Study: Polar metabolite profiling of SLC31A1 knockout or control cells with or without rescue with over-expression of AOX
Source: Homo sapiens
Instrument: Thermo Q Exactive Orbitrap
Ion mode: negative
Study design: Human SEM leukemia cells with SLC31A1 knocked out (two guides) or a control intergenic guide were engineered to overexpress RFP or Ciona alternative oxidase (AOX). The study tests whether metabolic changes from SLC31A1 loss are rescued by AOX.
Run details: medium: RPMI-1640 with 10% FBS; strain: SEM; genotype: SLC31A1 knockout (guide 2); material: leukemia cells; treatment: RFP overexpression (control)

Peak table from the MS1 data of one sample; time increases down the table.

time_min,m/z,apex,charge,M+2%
11.46,165.034,1.8e5,-,-
11.46,245.011,1.7e5,-,-
11.46,204.980,1.7e5,-,-
11.46,177.029,1.4e5,-,-
11.46,200.953,1.3e5,-,-
11.46,277.145,1.2e5,-,-
11.46,157.014,1.0e5,-,-
11.46,197.914,1.0e5,-,-
11.46,419.068,9.8e4,-,-
11.46,262.025,9.2e4,-,-
11.46,289.001,9.2e4,-,-
11.46,114.056,8.9e4,-,-
11.46,251.078,8.9e4,-,-
11.46,226.933,8.7e4,-,-
11.46,376.895,8.5e4,-,-
11.46,365.055,7.9e4,-,-
11.46,233.155,7.4e4,-,-
11.46,130.966,7.3e4,-,-
11.46,206.002,7.3e4,-,-
11.49,204.999,1.0e6,-,-
11.49,215.056,2.7e5,-,-
11.49,235.027,2.3e5,-,-
11.49,110.970,2.2e5,-,-
11.49,89.010,2.2e5,-,-
11.49,364.053,1.9e5,-,-
11.49,200.966,1.7e5,-,-
11.49,155.035,1.6e5,-,-
11.49,273.006,1.1e5,-,-
11.49,148.033,1.1e5,-,-
11.49,185.112,9.7e4,-,-
11.49,310.050,8.3e4,-,-
11.49,153.019,7.8e4,-,-
11.49,134.047,7.2e4,-,-
11.49,112.004,7.1e4,-,-
11.51,277.018,1.2e5,-,-
11.51,321.009,2.8e5,1,-
11.51,88.991,2.7e5,-,-
11.51,410.047,1.1e5,1,-
11.51,185.119,8.2e4,-,-
11.54,409.044,9.4e5,-,-
11.54,588.077,1.7e5,-,-
11.54,164.036,8.2e4,-,-
11.54,281.015,7.7e4,-,-
11.54,227.021,7.2e4,-,-
11.57,203.020,9.4e5,-,-
11.57,265.020,2.9e5,-,-
11.57,197.977,2.7e5,-,-
11.57,408.047,2.2e5,-,-
11.57,115.040,1.4e5,-,-
11.57,235.010,1.2e5,-,-
11.57,393.049,9.7e4,-,-
11.57,269.015,7.2e4,-,-
11.57,144.030,7.0e4,-,-
11.59,611.151,1.3e5,-,-
11.59,87.045,8.2e4,-,-
11.59,152.036,7.6e4,-,-
11.62,313.005,6.5e5,1,-
11.62,617.156,3.6e5,1,-
11.62,210.973,2.5e5,-,-
11.62,363.094,2.4e5,-,-
11.62,288.950,1.8e5,-,-
11.62,187.025,1.6e5,-,-
11.62,471.100,1.3e5,-,-
11.62,231.051,1.2e5,-,-
11.62,308.073,9.4e4,-,-
11.62,204.023,7.5e4,-,-
11.64,425.095,4.2e5,1,-
11.64,452.083,1.8e5,-,-
11.64,186.005,3.6e5,-,-
11.64,391.033,2.6e5,-,-
11.64,231.015,2.4e5,-,-
11.64,142.015,2.3e5,-,-
11.64,143.035,1.2e5,-,-
11.64,272.041,1.0e5,-,-
11.64,328.980,9.5e4,-,-
11.64,459.079,9.1e4,-,-
11.64,397.043,8.0e4,-,-
11.66,261.073,1.1e5,-,-
11.67,217.036,5.4e5,-,-
11.67,78.959,1.1e5,-,-
11.67,216.910,9.6e4,-,-
11.67,611.112,9.3e4,1,-
11.67,467.068,9.1e4,-,-
11.67,390.037,8.6e4,-,-
11.67,304.982,7.9e4,-,-
11.67,174.041,7.4e4,-,-
11.69,96.960,1.6e6,-,-
11.69,312.008,2.0e5,-,-
11.69,171.067,1.2e5,-,-
11.69,306.998,9.3e4,-,-
11.69,170.995,8.4e4,-,-
11.72,122.991,6.9e5,-,-
11.72,293.052,4.5e5,-,-
11.72,308.979,3.4e5,1,-
11.72,125.024,2.4e5,-,-
11.72,347.026,2.0e5,-,-
11.72,123.009,1.9e5,-,-
11.72,118.942,1.3e5,-,-
11.72,99.020,8.5e4,-,-
11.72,194.928,8.4e4,-,-
